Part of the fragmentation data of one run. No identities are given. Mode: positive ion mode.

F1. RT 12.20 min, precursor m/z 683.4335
122.1001	61
161.1039	83
303.1494	58
421.3220	61
429.3857	62
446.3017	58
506.4253	68
515.4004	91
515.4748	58
516.4152	96
555.4434	81
613.3458	76
618.5115	83
634.8739	61
680.6533	61
681.4359	90
681.5416	84
683.4340	999

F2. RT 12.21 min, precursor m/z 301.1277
129.9871	102
184.8887	86
197.1877	77
200.8509	75
220.8628	69
232.9864	106
259.1718	77
263.2301	86
283.1707	136
299.1164	102
299.1676	73
301.1244	999

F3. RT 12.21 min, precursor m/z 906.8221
226.9503	445
494.5640	197
503.2441	169
537.2468	246
538.2513	240
565.2452	320
566.2487	164
581.2149	179
607.2582	158
625.2697	661
626.2661	309
627.2728	177
631.2546	241
632.2538	168
885.5495	143
902.5859	254
903.5686	999
904.5652	841

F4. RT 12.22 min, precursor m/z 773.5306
150.1268	149
158.9640	421
226.9517	278
255.9401	125
349.1994	739
350.2014	330
363.2129	163
430.9135	179
437.3444	167
447.3238	437
448.3319	260
469.9255	167
498.9032	290
566.8901	147
634.8848	163
771.4833	999
771.5950	147
773.5348	917

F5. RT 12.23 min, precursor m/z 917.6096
437.3300	176
441.3052	158
494.5541	153
495.5658	181
537.2402	203
538.2668	129
551.2653	119
564.2728	142
565.2724	124
621.2805	111
638.3094	194
639.3171	636
640.3210	228
900.5771	153
914.7303	117
915.1717	160
915.7078	124
917.6120	999

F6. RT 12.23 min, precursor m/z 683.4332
147.0802	71
189.1596	78
213.0639	79
226.9531	107
274.1528	89
319.2421	83
437.3304	69
469.2942	71
478.2203	71
515.4103	69
597.4730	140
613.3371	83
680.4999	128
680.5668	95
681.4280	89
681.4905	82
681.5262	211
683.4323	999

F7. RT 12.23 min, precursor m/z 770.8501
138.1350	114
158.9868	118
226.9498	275
294.9395	122
295.1890	152
315.2020	125
349.2009	999
350.2023	243
391.3376	175
430.9196	346
437.3454	287
447.3234	480
448.3265	167
459.3726	114
477.3417	116
498.9046	226
566.8908	283
767.5702	144

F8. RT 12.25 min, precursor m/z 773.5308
109.1018	56
226.9498	168
349.1997	513
350.2042	115
363.2134	76
430.9161	89
437.3438	67
447.3223	457
448.3246	180
495.5653	70
573.3066	69
593.3758	58
634.8770	69
756.5158	63
770.8549	54
771.4905	565
771.8496	72
773.5320	999

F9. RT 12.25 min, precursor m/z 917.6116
226.9526	276
319.2319	188
437.3369	314
493.2543	150
494.5735	248
522.5925	169
551.2690	160
565.2679	252
566.2833	220
621.2690	282
624.2520	145
638.3149	297
639.3138	999
640.3242	441
645.2561	169
773.5145	163
915.1758	559
917.6128	860

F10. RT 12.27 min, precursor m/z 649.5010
123.1269	283
138.0607	290
155.0666	269
198.0961	457
211.1059	586
227.0018	249
296.2259	300
337.2881	286
352.2954	218
407.3730	999
408.3778	372
421.3950	351
435.4109	225
478.4699	222
547.5237	263
631.6340	361
647.5515	361
647.6372	239

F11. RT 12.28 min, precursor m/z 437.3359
231.1370	64
321.2044	60
323.2119	60
332.0258	70
351.2317	62
355.0573	65
371.2509	85
374.9898	87
407.3397	64
418.4069	94
434.3333	60
434.3859	107
434.5324	67
435.3031	65
435.3982	136
435.4891	84
437.3376	999

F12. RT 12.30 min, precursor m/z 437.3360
185.9799	836
244.0606	672
267.1105	654
288.2935	781
301.3170	999
371.3350	799
374.4386	727
417.4435	763
421.4626	799
434.4926	945
435.4194	672
435.4998	654
435.5168	472

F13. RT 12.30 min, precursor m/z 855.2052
135.1796	219
211.1464	256
213.1553	232
222.1931	223
225.1475	382
227.0614	999
270.1016	219
355.2343	288
356.2362	305
357.2284	329
371.2761	276
373.2865	252
431.2804	276
431.3093	244
520.3904	240
532.6584	223
578.6060	228
755.9380	292

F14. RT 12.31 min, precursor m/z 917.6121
227.0599	315
494.7951	285
495.7975	318
565.5063	166
567.5329	209
583.5236	160
601.5585	190
625.5562	364
638.6094	301
639.6188	999
640.6245	206
641.5695	214
641.6152	152
649.8065	171
773.8879	152
844.9636	185
915.6005	763
917.6021	980

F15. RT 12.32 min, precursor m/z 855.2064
107.1333	465
159.0377	827
171.0832	525
227.0579	999
228.0702	474
245.3031	482
266.0894	534
343.1745	689
355.2367	594
371.2773	792
372.2787	973
373.2752	646
431.2892	500
441.5025	534
445.3626	551
447.3251	482
649.7991	767
851.9913	534

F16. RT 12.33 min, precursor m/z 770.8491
122.1532	132
159.0364	327
227.0580	999
349.3623	335
351.3708	227
363.0942	200
431.1220	638
447.5316	277
461.4084	137
494.7910	163
499.1414	456
567.1580	335
635.1707	190
701.7234	198
703.2102	153
767.8923	161
768.8777	158
768.9225	150

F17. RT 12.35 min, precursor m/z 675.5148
138.0928	526
139.1049	331
146.1754	366
211.1561	999
258.2431	319
267.2462	432
288.3067	331
347.4229	349
363.3832	479
377.4444	550
402.1231	502
433.4937	928
522.6345	325
534.6450	396
538.1658	432
658.8198	378
672.5948	437
673.8091	579

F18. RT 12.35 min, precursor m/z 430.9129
91.0187	63
150.1582	59
159.0393	215
184.9768	63
210.1900	68
227.0585	999
228.0608	65
281.7044	62
293.3436	68
295.0756	66
297.2459	71
319.2993	54
327.3622	54
342.3628	59
365.3557	70
373.3838	65
415.4529	80
429.3708	68

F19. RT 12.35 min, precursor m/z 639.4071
95.0945	251
135.1795	323
149.1964	262
265.0454	284
271.2572	329
275.2348	273
303.1321	279
331.3679	312
363.3832	329
413.3704	251
451.5508	268
454.0198	357
466.4874	251
513.6845	262
569.5818	999
634.0033	284
636.7343	513
637.7919	513

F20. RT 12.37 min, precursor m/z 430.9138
150.0216	69
158.0244	85
158.9631	264
159.9664	77
178.1238	67
226.9520	999
228.9487	62
294.9424	75
311.3020	100
345.1562	64
399.7173	84
413.2460	69
428.2503	154
428.2998	61
428.3640	74
429.1656	112
429.2755	153
429.3155	280

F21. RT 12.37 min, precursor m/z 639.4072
226.9552	113
255.2396	92
283.2636	103
285.1826	92
311.2897	160
313.2753	86
354.9021	89
401.3141	97
411.1800	86
467.3770	102
504.4556	91
504.9384	125
531.4661	92
569.3131	219
573.3150	178
637.3505	122
637.5119	192
639.4063	999

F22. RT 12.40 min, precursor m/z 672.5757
121.0438	368
138.9691	456
150.0551	836
210.9584	444
211.9589	526
223.0227	619
226.8444	432
265.8382	432
295.0094	397
321.0140	450
433.0794	999
521.1166	427
629.0662	596
630.0766	374
669.1733	450
669.6448	450
670.1115	514
670.2159	648

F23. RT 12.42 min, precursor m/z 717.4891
229.0789	102
341.2166	111
447.9058	105
519.3699	692
520.3775	181
521.3764	111
583.8779	149
585.4379	190
631.4998	170
649.5063	999
650.5083	366
651.5126	239
671.4887	183
672.4800	102
672.5101	214
715.4333	124
715.5201	131
715.6128	114

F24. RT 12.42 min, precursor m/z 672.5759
211.0614	435
223.1340	396
267.1313	486
275.1806	335
321.1690	391
335.1927	474
361.2710	452
401.9519	508
433.2925	608
452.2732	374
469.9270	391
545.3818	413
607.4999	407
629.3744	999
630.3752	653
669.4318	424
669.5577	413
670.5207	447

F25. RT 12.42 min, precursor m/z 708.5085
203.1063	139
226.9536	203
291.2118	173
325.2132	183
379.9265	142
383.1508	159
439.2030	225
440.2066	142
495.2690	999
496.2695	274
551.3333	759
552.3381	203
607.4011	420
608.3925	171
639.4120	151
663.4553	491
664.4590	249
706.6147	159

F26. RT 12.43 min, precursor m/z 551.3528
173.0606	90
175.1242	123
199.0922	104
238.2292	106
254.2799	92
264.2857	100
283.3132	100
331.2463	113
432.4126	102
480.1407	111
481.2688	231
482.2714	136
483.2545	90
519.8476	115
548.3441	134
548.6152	140
549.6011	94
551.3589	999

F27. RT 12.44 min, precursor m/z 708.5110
227.0045	56
383.2383	60
439.3118	324
440.3108	84
441.3714	51
467.4797	56
495.3873	999
496.3919	173
497.3918	65
551.4689	286
552.4655	321
553.4755	88
607.5433	90
608.5399	51
663.6150	599
664.6171	290
665.6238	73
705.6940	69

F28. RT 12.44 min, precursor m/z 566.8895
150.1685	84
159.0035	146
161.0070	164
227.0054	999
266.0271	108
295.0099	205
296.0176	92
328.9941	85
339.3101	121
363.0140	463
377.2866	93
419.1283	84
431.0200	313
485.9145	82
516.0260	79
522.6787	187
531.0886	79
563.5035	103

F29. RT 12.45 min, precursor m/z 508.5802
133.1119	654
159.0082	523
186.1336	511
200.1477	618
215.1401	523
259.1808	654
301.0790	666
329.3371	523
371.1541	523
371.2499	535
375.2831	606
437.4335	606
441.4154	999
450.3216	559
505.1095	547
505.5375	690
506.6889	725
507.0557	523

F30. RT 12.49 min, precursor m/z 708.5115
383.3253	24
439.4145	178
440.4153	51
495.5037	578
496.5059	189
497.5118	31
551.5936	289
552.5955	101
553.6015	33
607.6807	127
608.6872	40
663.7720	999
664.7757	432
665.7831	102
666.7843	21

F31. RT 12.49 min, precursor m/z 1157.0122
227.0611	55
228.0689	35
301.1285	20
363.0944	24
449.4724	21
494.8023	999
495.8069	345
496.8063	72
498.6670	25
499.4893	22
685.7643	48
1155.3964	22

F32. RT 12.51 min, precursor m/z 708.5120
439.4172	133
440.4196	46
495.5071	576
496.5118	170
551.5970	314
552.6008	93
553.6050	26
607.6863	105
608.6906	58
663.7772	999
664.7806	437
665.7833	93

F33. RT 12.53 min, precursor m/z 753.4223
94.1110	118
159.0428	238
187.2172	86
227.0631	337
296.0751	91
453.3153	79
472.1177	78
493.5724	79
550.1439	83
619.1975	75
683.7542	107
685.7698	999
686.7745	371
687.7791	162
748.7549	73
750.8962	101
750.9319	138
751.8436	99

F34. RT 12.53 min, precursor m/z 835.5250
159.0379	165
173.1623	999
174.1721	61
175.2091	58
219.2133	43
227.0616	663
295.0811	49
363.1035	128
431.1261	132
451.5415	47
567.1689	192
635.1890	79
635.6087	42
703.2037	125
704.2058	45
771.2268	42
771.8591	57
772.2299	84

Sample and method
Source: Cyanobacteria
MS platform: maXis
Study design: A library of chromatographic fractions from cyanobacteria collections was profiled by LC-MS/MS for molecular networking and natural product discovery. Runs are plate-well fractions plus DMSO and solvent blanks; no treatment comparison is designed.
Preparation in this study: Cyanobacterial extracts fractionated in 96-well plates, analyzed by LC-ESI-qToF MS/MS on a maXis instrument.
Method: LC-ESI-qToF MS/MS, maXis
Study: Cyanobacteria
MassIVE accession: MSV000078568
